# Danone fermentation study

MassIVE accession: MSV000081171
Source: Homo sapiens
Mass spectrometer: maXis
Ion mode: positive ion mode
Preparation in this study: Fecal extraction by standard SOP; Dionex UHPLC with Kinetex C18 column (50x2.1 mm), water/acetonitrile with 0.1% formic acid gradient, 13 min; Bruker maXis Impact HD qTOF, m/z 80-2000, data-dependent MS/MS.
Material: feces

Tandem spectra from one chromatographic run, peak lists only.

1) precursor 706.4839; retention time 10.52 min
strong (>30%): 706.4833
medium (5-30%): 365.1333 704.4898 704.8309
weak (<5%): 87.0433 99.0797 117.0909 175.1336 267.1780 305.8717 389.2570 447.2928 679.4599 704.1413

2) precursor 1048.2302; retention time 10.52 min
strong (>30%): 1046.7020 1048.2272
medium (5-30%): 1044.7349 1045.2504 1045.7489 1046.2515
weak (<5%): 505.3286 621.4069 737.5031 795.5314 911.6339 1024.1978 1044.2269 1045.0614

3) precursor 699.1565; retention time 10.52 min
strong (>30%): 87.0445 99.0796 117.0899 157.1215 175.1332 247.8330 267.1779 325.2179 380.2448 389.2487 409.2624 447.2893 696.1270 696.4692

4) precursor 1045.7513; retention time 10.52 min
strong (>30%): 87.0441 795.5413 1024.1952 1044.2408 1045.7516
medium (5-30%): 233.1759 389.2524 621.4119 679.4549 737.4960 853.5823 1023.7027 1024.7089 1042.2449

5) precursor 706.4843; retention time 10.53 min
strong (>30%): 706.4852
medium (5-30%): 365.1341 704.4967 704.8295
weak (<5%): 81.0302 87.0423 99.0806 117.0899 175.1342 215.1465 233.1755 267.1754 325.2215 563.3752

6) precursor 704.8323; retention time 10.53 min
strong (>30%): 87.0455 99.0799 117.0899 175.1331 267.1783 305.8687 365.1368 389.2522 447.2949 496.3289 621.4116 679.4612 699.1629 704.8251

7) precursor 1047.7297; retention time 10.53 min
strong (>30%): 1047.7264
medium (5-30%): 1044.7271 1045.2472 1045.7523
weak (<5%): 81.0296 87.0451 563.3826 621.4164 679.4660 737.5070 795.5515 853.5871 911.6290 1044.2324

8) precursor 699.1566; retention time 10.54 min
strong (>30%): 81.0305 87.0444 117.0904 273.1880 389.2490 409.7661 438.2862 447.2907 467.3062 505.3315 525.3547 563.3752 621.4187 679.4615

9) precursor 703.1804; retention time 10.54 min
strong (>30%): 81.0312 99.0799 117.0906 215.1433 325.2207 365.1361 389.2513 438.2882 447.2932 496.3333 505.3348 563.3760 621.4193 679.4598

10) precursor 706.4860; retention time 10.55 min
strong (>30%): 706.4857
medium (5-30%): 704.4971 704.8339
weak (<5%): 87.0439 117.0907 267.1787 305.8719 365.1356 447.2935 467.3075 496.3344 505.3382 679.4583 704.1534

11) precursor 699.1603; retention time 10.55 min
strong (>30%): 99.0801 117.0927 157.1239 175.1306 186.1257 233.1717 247.8318 267.1735 389.2482 438.2946 447.2927 467.3064 621.4231 679.4545

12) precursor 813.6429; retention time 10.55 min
strong (>30%): 813.6458
weak (<5%): 145.0888 203.1249 283.2616 284.2673 467.3036 792.0391 809.5395 809.6902 810.5511 810.6940 811.5698 811.6255 812.0489

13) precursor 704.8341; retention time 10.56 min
strong (>30%): 365.1352 447.2963 679.4609 704.8345
medium (5-30%): 87.0438 99.0797 117.0910 175.1336 186.1243 267.1774 305.8715 389.2502 409.2675 621.4208

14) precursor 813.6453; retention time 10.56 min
strong (>30%): 813.6442
weak (<5%): 81.0325 257.1582 283.2650 284.2648 313.1997 557.4115 705.7908 809.6945 810.2632 810.6146 811.5481 811.6246 812.0501

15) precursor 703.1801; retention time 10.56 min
strong (>30%): 117.0903 175.1326 244.1650 365.1352 380.2483 409.2686 438.2919 447.2934 467.3071 467.8148 496.3323 563.3772 621.4220 679.4612

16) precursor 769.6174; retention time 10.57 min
strong (>30%): 769.6173
medium (5-30%): 283.2618
weak (<5%): 80.9501 189.0768 539.3042 703.5394 706.4886 765.6138 765.6473 766.6105 766.6619 767.5032 767.5724 767.6126

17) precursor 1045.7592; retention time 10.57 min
strong (>30%): 737.4948 1045.7537
medium (5-30%): 87.0465 175.1324 389.2534 563.3797 621.4188 679.4627 738.5145 795.5419 853.5850 911.6190 969.6745 1044.2349

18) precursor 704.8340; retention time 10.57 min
strong (>30%): 99.0802 117.0910 186.1255 267.1780 305.8727 365.1385 438.2877 447.2927 621.4170 679.4596 704.8336
medium (5-30%): 389.2525 467.3104 496.3302

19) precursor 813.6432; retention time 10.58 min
strong (>30%): 813.6423
medium (5-30%): 87.0442 283.2661
weak (<5%): 133.0891 284.2644 337.1026 529.3329 706.8184 809.6964 810.5844 810.7077 811.6022 812.0521 812.1149

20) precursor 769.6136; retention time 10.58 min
strong (>30%): 769.6168
medium (5-30%): 101.0710
weak (<5%): 283.2640 485.3230 706.5204 706.8195 765.6069 765.6541 766.0719 766.6168 766.6592 767.5405 767.5800 767.6320

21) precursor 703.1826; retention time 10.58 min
strong (>30%): 81.0322 99.0806 117.0899 325.2175 365.1353 389.2534 409.2674 438.2896 447.2941 467.3047 505.3365 563.3752 621.4197 679.4578

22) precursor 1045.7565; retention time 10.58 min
strong (>30%): 1045.7600
medium (5-30%): 87.0429 99.0816 115.0751 233.1749 389.2533 447.2881 505.3352 563.3706 679.4612 680.4649 737.5135 853.5847 911.6216

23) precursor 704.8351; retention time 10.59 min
strong (>30%): 117.0912 365.1341 704.8314
medium (5-30%): 99.0807 175.1322 247.8297 267.1774 305.8716 389.2527 447.2931 467.3098 563.3782 679.4601 699.1564

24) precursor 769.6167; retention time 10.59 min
strong (>30%): 769.6149
medium (5-30%): 768.0215
weak (<5%): 101.0732 283.2669 284.2631 473.9838 679.4642 706.1572 706.4985 766.5258 766.6019 767.5975 767.6469 767.7156

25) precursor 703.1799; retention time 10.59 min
strong (>30%): 99.0797 117.0905 175.1321 365.1380 389.2505 438.7872 447.2939 467.3097 505.3377 563.3781 621.4194 679.4614 698.8236 699.4805

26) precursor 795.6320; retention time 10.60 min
strong (>30%): 793.4907 795.6313
medium (5-30%): 117.0879 791.6693 793.5895
weak (<5%): 157.1283 389.2450 438.2855 485.2784 737.5547 748.4860 792.5375 792.6635 792.6972

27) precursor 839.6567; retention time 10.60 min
strong (>30%): 839.6584
medium (5-30%): 835.7249
weak (<5%): 87.0430 309.2825 310.2865 682.6399 706.1189 706.4915 835.5721 836.5699 836.6099 837.0486 837.5850 837.6479

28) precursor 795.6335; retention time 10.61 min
strong (>30%): 793.4974 795.6342
medium (5-30%): 101.0952 706.1546 747.4903
weak (<5%): 215.1548 233.1757 233.1989 344.9086 380.7523 496.3306 792.0614 793.5898 793.6541

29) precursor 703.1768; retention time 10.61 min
strong (>30%): 99.0806 117.0898 175.1319 365.1355 389.2499 438.2897 447.2923 467.3069 496.3303 505.3345 554.3744 563.3774 621.4187 679.4629

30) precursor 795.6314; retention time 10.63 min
strong (>30%): 793.4937 795.6321
medium (5-30%): 309.2837 370.2307 485.2870 706.1500 792.0346 793.6073
weak (<5%): 117.0870 267.1745 310.2804 438.2920 727.4930 747.4831

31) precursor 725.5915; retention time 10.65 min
strong (>30%): 685.4343 725.5900
medium (5-30%): 87.0439 229.1447 686.4382 706.1528 706.4778 706.8162 723.4938 723.5546 723.8471
weak (<5%): 186.1239 687.4368 723.1765

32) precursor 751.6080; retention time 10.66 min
strong (>30%): 751.6091
medium (5-30%): 706.1417 706.8060 725.4795 748.5054 748.5860 748.8268 749.5073 749.5964 749.8495
weak (<5%): 325.2198 431.9657 465.3246 749.0121

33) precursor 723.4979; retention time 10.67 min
strong (>30%): 87.0436 283.2644 685.4412 686.4352 720.6248 723.5046
medium (5-30%): 200.1224 229.1433 706.1509 706.4948 721.4532 721.5001 721.5798 721.6308

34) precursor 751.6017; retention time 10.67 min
strong (>30%): 751.6080
medium (5-30%): 725.1432 748.5068 748.6077 748.6701 749.4940 749.5813 749.8428
weak (<5%): 87.0416 337.0979 363.9191 706.1470 725.5058 749.6605

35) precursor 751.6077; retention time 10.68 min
strong (>30%): 751.6060
medium (5-30%): 310.2841 726.1619 748.5067 749.4993 749.6375 749.8392
weak (<5%): 117.0905 365.1372 706.4840 707.1492 725.1495 748.5967 749.5596

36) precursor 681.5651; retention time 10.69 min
strong (>30%): 337.1040 365.1372 681.5649
medium (5-30%): 338.1051 366.1358 678.4122
weak (<5%): 365.0837 495.2666 663.4488 679.4439

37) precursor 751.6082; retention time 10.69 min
strong (>30%): 751.6022
medium (5-30%): 706.1474 748.5020 749.5139 749.8418
weak (<5%): 87.0428 276.9192 467.4098 706.4928 725.8120 747.5317 748.1814 748.6431 749.6448

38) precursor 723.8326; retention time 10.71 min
strong (>30%): 87.0441 283.2639 685.4361 686.4456 706.4814 721.4961 723.8337
medium (5-30%): 81.0296 117.0928 229.1391 447.2905 706.1372 720.6401 721.6345

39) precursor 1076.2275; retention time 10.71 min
strong (>30%): 1076.2318
medium (5-30%): 87.0440 1052.7012 1073.2542 1073.7417 1074.2657
weak (<5%): 417.2509 853.6085 1024.7085 1047.7141 1048.2250 1048.7051 1053.2240 1073.3531

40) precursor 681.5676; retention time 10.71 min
strong (>30%): 337.1046 365.1359 681.5623
medium (5-30%): 338.1077 366.1390 367.1392 663.4519 678.4107 679.4099 679.4666
weak (<5%): 117.0892 383.1364 425.3340 551.3225

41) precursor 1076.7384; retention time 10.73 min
strong (>30%): 1076.7368
medium (5-30%): 87.0442 1073.2639 1073.7562 1074.2528 1074.7778
weak (<5%): 244.1689 707.4507 795.5408 911.6210 1024.1565 1052.7188 1053.2241 1075.0730

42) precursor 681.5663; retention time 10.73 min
strong (>30%): 337.1053 365.1358 681.5668
medium (5-30%): 338.1065 366.1388 663.4512 678.4102
weak (<5%): 339.1151 495.2750 664.4632 679.4096

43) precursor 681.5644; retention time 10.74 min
strong (>30%): 337.1029 365.1362 681.5701
medium (5-30%): 338.1106 366.1411 367.1431 678.4056 679.4609
weak (<5%): 365.0612 551.3281 664.4579 666.6509 679.4171 679.5887

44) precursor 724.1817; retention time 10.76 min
strong (>30%): 87.0441 115.0737 117.0907 283.2657 284.2683 447.2907 679.4542 685.4356 686.4437 724.1839
medium (5-30%): 99.0776 563.3726 706.4915 720.5781

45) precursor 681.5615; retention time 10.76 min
strong (>30%): 337.1047 365.1371 681.5654
medium (5-30%): 338.1083 366.1412 666.6501 678.4193
weak (<5%): 495.2890 551.3228 679.4161

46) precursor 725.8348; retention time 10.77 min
strong (>30%): 725.8334
medium (5-30%): 685.4351 686.4344 723.1631 723.5023 723.8372 724.1770
weak (<5%): 87.0435 117.0899 438.2927 447.2944 621.4133 706.1538 724.2393

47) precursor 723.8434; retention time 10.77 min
strong (>30%): 87.0435 283.2638 685.4393 723.8432
medium (5-30%): 117.0901 175.1313 186.1246 284.2667 389.2509 496.8361 554.3779 621.4147 680.4598 686.4454

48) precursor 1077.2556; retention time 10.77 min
strong (>30%): 1075.7269 1077.2474
medium (5-30%): 87.0443 1073.2346 1073.7579 1074.2644 1074.7725 1075.6389
weak (<5%): 725.8322 969.6790 1053.2063 1054.2109 1074.6292 1075.2831

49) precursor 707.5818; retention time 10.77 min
strong (>30%): 365.1367 707.5793
medium (5-30%): 117.0912 273.1908 305.8697 351.2255 366.1390 525.3496 679.4548 704.4863 704.8319 705.1709 705.4642 705.8144

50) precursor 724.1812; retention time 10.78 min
strong (>30%): 87.0442 283.2605 685.4365 724.1806
medium (5-30%): 99.0801 175.1323 267.1826 344.9081 467.3172 496.3327 621.4213 679.4551 686.4402 722.5084

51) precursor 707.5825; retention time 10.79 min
strong (>30%): 365.1359 707.5773
medium (5-30%): 366.1396 389.2450 467.3197 621.4189 679.4625 704.4895 704.8356 704.9760 705.1694 705.4626 705.8018
weak (<5%): 117.0902

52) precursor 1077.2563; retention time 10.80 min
strong (>30%): 1075.7239 1077.2511
medium (5-30%): 1074.2791 1074.7688 1075.2675
weak (<5%): 87.0425 99.0793 117.0944 563.3785 796.5494 853.5732 1052.7361 1073.2521 1073.7653

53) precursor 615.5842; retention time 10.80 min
strong (>30%): 615.5827
medium (5-30%): 87.0438 612.4056 612.9195 613.3797
weak (<5%): 101.0751 226.9527 240.8739 366.1460 527.3484 611.8942 613.3259 613.6313 613.7183

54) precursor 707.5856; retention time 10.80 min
strong (>30%): 365.1365 707.5797
medium (5-30%): 99.0816 366.1404 679.4613 704.4694 704.9788 705.4587 705.7910
weak (<5%): 306.2035 409.7737 704.1548 704.8376 705.3829

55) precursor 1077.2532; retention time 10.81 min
strong (>30%): 1077.2474
medium (5-30%): 1073.7632 1074.2725 1074.7709 1075.2791 1075.7286
weak (<5%): 87.0395 186.1243 447.2965 679.4747 969.6851 1052.7169 1053.2094 1073.2643

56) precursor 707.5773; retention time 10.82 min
strong (>30%): 365.1351 707.5820
medium (5-30%): 117.0891 267.1756 366.1379 704.4733 705.4645 705.5245 705.5663 705.7970 705.9545
weak (<5%): 99.0823 496.3314 670.9506

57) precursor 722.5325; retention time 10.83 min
strong (>30%): 87.0434 99.0794 175.1329 233.1742 273.1853 283.2617 306.2021 447.2939 467.3120 505.3344 563.3777 621.4204 679.4644 685.4326

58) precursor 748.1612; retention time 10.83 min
strong (>30%): 725.5059 725.8279 726.1649 726.4973
medium (5-30%): 309.2784 676.5856 677.5900 726.8318 744.4940 744.8322 745.1826 745.5189 745.5635 746.6476

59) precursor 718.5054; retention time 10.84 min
strong (>30%): 81.0312 117.0924 175.1317 186.1250 215.1462 233.1740 247.8317 283.2635 409.2726 438.2949 447.2997 525.3521 563.3757 679.4609

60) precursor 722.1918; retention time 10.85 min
strong (>30%): 99.0805 117.0909 186.1265 267.1795 273.1878 283.2674 389.2510 409.2683 447.2954 467.3098 496.3325 505.3362 621.4212 679.4628

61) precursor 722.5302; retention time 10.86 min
strong (>30%): 99.0810 117.0914 157.1203 273.1896 283.2652 389.2556 438.2896 447.2968 467.3107 505.3400 563.3802 621.4164 679.4646 685.4392

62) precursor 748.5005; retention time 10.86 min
strong (>30%): 725.5016 725.8376 726.1653 726.5027
medium (5-30%): 309.2789 310.2818 676.5966 744.5002 744.8336 745.1702 745.5107 745.5604 746.6476 748.5105

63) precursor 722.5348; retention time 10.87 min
strong (>30%): 117.0913 283.2630 325.2201 363.9127 389.2550 409.2638 438.2890 447.2919 467.3112 496.3303 505.3382 563.3810 621.4196 679.4628

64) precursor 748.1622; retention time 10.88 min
strong (>30%): 725.4977 725.8380 726.1671 726.5031 744.5001 744.8250
medium (5-30%): 309.2774 725.9337 726.8416 744.1648 745.1802 745.5114 745.5599 746.6529

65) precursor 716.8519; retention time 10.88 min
strong (>30%): 117.0895 215.1446 233.1792 247.8292 267.1766 305.8708 380.2495 438.2906 438.7907 447.3006 467.3128 496.3299 496.8401 554.3765

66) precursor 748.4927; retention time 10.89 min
strong (>30%): 725.4975 725.8300 726.1663 726.5063 744.8449 745.1679
medium (5-30%): 309.2798 615.5812 726.8334 727.1803 744.4926 745.4878 745.5848 748.4846

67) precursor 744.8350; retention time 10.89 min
strong (>30%): 309.2791 725.4968 725.8272 726.1747 744.8350
medium (5-30%): 87.0424 255.1594 676.5920 676.6234 726.5071 741.5444 742.5052 742.8586 743.1849

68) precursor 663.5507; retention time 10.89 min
strong (>30%): 663.5568
medium (5-30%): 158.9604 247.1561 302.9307 311.2944 366.2593 551.3328 661.4410 661.5220 661.7876 661.9531
weak (<5%): 429.7856 654.4745 660.5875

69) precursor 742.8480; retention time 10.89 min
strong (>30%): 87.0465 200.1172 309.2798 455.3059 676.5891 725.5116 725.8353 739.5162 739.5843 739.8975 740.6083 740.8677 741.1964 742.8453

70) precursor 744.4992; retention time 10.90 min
strong (>30%): 725.5012 725.8337 744.5021
medium (5-30%): 87.0431 261.1754 309.2791 310.2843 609.4856 676.5804 726.1706 726.5035 726.8237 742.5067 742.8516

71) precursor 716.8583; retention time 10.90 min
strong (>30%): 117.0905 175.1331 247.8354 305.8726 325.2183 380.2487 389.2491 438.2853 447.2956 467.3122 467.8179 496.3337 496.8382 679.4584

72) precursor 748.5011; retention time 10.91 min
strong (>30%): 725.4950 725.8348 726.1730 726.4980 744.4960 744.8411 745.1689
medium (5-30%): 309.2809 310.2765 726.8361 745.4192 745.5010 745.5397 746.6544

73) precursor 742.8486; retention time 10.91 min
strong (>30%): 87.0463 101.0690 229.1405 309.2602 309.2815 337.1079 609.4931 676.6266 725.5024 725.8333 739.5878 740.6076 740.8447 742.8498

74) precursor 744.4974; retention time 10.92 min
strong (>30%): 725.4995 725.8326 726.1622 744.4987
medium (5-30%): 87.0443 203.1267 233.1816 309.2864 726.4983 726.8369 741.5168 741.9818 742.5229 742.8450

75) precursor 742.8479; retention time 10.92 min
strong (>30%): 87.0449 725.8292 742.8437
medium (5-30%): 229.1402 261.1580 287.6896 316.2077 387.2368 468.8542 540.3383 603.4158 725.4985 729.1668 739.5756

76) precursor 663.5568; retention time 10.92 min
strong (>30%): 663.5554
medium (5-30%): 311.2986 661.4589 661.7975
weak (<5%): 87.0441 101.0669 233.1796 257.8316 362.9225 641.9331 659.5230 661.5167 661.6039 661.9572

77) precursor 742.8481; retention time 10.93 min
strong (>30%): 87.0432 309.2748 725.4997 725.8254 741.1909 742.8511
medium (5-30%): 203.1333 255.1582 258.1671 455.3055 720.2332 726.1507 739.5942 740.6052

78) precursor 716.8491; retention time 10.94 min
strong (>30%): 81.0295 99.0796 117.0910 186.1202 233.1746 247.8295 267.1769 380.2445 409.2702 438.2831 447.2952 467.3091 496.3307 679.4543

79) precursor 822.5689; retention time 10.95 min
strong (>30%): 820.5700 822.5652
medium (5-30%): 525.8518 539.3546 554.3676 583.3957 726.1673 737.4860 815.6202 817.8865 819.5900 819.6490 819.8971 820.9180

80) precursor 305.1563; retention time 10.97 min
strong (>30%): 305.1574
weak (<5%): 80.0489 90.9774 113.0575 145.0826 148.9797 170.9599 195.1030 215.1002 235.0032 235.0380 236.9932 277.0978 303.1455

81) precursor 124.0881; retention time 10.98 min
strong (>30%): 124.0866
weak (<5%): 83.0619

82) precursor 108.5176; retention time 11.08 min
strong (>30%): 87.0034 95.0114 96.0110 97.0103 98.0134 105.0151 106.0127
medium (5-30%): 78.9990 89.0120 90.9479 92.9475 97.9228 104.0360 106.9917

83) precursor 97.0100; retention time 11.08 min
strong (>30%): 87.0041 97.0100
medium (5-30%): 88.0037 95.0121
weak (<5%): 86.0052

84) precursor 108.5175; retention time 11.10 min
strong (>30%): 87.0050 96.0096
medium (5-30%): 77.9992 95.0136 97.0105 99.0137 99.9479 104.9998 105.0146 106.0163
weak (<5%): 77.0013 98.0137 100.9433 104.0152

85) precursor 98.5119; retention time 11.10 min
strong (>30%): 87.0045 96.0093 97.0097
medium (5-30%): 77.9995 86.0074 88.0051 95.0125
weak (<5%): 77.9776 80.9692 87.9813

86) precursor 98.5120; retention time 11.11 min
strong (>30%): 87.0045 96.0098 97.0098
medium (5-30%): 88.0044 90.9484
weak (<5%): 77.9990 88.0234

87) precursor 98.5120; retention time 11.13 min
strong (>30%): 87.0045 96.0097
medium (5-30%): 86.0055 88.0064 97.0097
weak (<5%): 78.0001

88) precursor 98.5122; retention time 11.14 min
strong (>30%): 87.0046 96.0100
medium (5-30%): 88.0040 90.9492 97.0105
weak (<5%): 79.0023 95.0113

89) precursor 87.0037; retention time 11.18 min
strong (>30%): 87.0048
medium (5-30%): 78.0035 85.0072

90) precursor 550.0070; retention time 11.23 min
strong (>30%): 526.9930 527.4973
medium (5-30%): 98.9834 115.9595 116.9599 133.9679 247.9361 250.8965 467.5468 483.0349 526.9449 528.4911 537.0038 537.4858

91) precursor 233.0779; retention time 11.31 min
strong (>30%): 105.0365 188.9251 193.9290 211.9403 233.0800
medium (5-30%): 113.9574 168.9878 170.9164 180.9076 187.9273 209.0652 209.9442 211.8623 215.0229
